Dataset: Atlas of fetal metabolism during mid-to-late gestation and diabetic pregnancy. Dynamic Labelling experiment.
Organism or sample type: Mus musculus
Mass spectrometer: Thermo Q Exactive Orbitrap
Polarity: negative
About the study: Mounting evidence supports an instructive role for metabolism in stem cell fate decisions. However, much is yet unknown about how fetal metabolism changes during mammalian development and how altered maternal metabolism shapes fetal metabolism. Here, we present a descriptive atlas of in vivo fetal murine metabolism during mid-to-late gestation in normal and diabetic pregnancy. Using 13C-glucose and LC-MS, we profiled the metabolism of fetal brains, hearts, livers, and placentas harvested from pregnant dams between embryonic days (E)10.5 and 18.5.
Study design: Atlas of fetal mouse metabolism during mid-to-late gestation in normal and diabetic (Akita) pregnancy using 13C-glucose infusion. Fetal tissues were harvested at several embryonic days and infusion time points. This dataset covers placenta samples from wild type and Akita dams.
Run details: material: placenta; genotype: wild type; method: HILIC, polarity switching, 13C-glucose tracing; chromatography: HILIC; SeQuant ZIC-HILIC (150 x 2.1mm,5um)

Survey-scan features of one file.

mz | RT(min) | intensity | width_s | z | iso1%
177.902 | 18.03 | 1.3e4 | 87 | - | -
197.902 | 18.03 | 1.1e4 | 90 | - | -
284.867 | 18.03 | 1.0e4 | 44 | - | -
164.894 | 18.03 | 9.2e3 | 33 | - | -
71.012 | 18.03 | 8.4e3 | 93 | - | -
350.860 | 18.08 | 2.1e4 | 127 | - | -
244.874 | 18.08 | 2.0e4 | 101 | - | -
138.909 | 18.08 | 1.6e4 | 113 | - | -
290.888 | 18.08 | 1.6e4 | 211 | - | -
149.059 | 18.08 | 9.4e3 | 149 | - | -
123.044 | 18.08 | 9.1e3 | 125 | - | -
274.925 | 18.08 | 8.8e3 | 115 | - | -
163.112 | 18.08 | 8.4e3 | 30 | - | -
520.808 | 18.14 | 2.5e4 | 295 | - | -
675.900 | 18.14 | 1.1e4 | 117 | - | -
147.029 | 18.14 | 1.1e4 | 23 | - | -
116.070 | 18.14 | 8.6e3 | 33 | - | -
476.818 | 18.19 | 3.7e4 | 388 | - | -
116.923 | 18.19 | 1.7e4 | 208 | - | -
194.895 | 18.19 | 1.3e4 | 147 | - | -
317.892 | 18.19 | 9.7e3 | 77 | - | -
114.957 | 18.19 | 9.5e3 | 69 | - | -
234.921 | 18.24 | 1.0e4 | 227 | - | -
558.765 | 18.24 | 8.8e3 | 46 | - | -
152.001 | 18.24 | 8.5e3 | 47 | - | -
279.906 | 18.24 | 8.5e3 | 20 | - | -
189.076 | 18.24 | 7.8e3 | 33 | - | -
262.919 | 18.24 | 7.5e3 | 60 | - | -
260.929 | 18.30 | 2.7e4 | 231 | - | -
292.891 | 18.30 | 1.2e4 | 224 | - | -
432.826 | 18.30 | 1.2e4 | 146 | - | -
458.806 | 18.36 | 1.1e4 | 134 | - | -
297.243 | 18.36 | 9.6e3 | 70 | - | -
340.867 | 18.36 | 8.8e3 | 92 | - | -
114.935 | 18.36 | 7.7e3 | 46 | - | -
94.982 | 18.42 | 1.3e4 | 50 | - | -
629.903 | 18.42 | 8.6e3 | 26 | - | -
211.133 | 18.42 | 7.6e3 | 40 | - | -
221.117 | 18.42 | 7.3e3 | 16 | - | -
377.859 | 18.47 | 2.5e4 | 374 | - | -
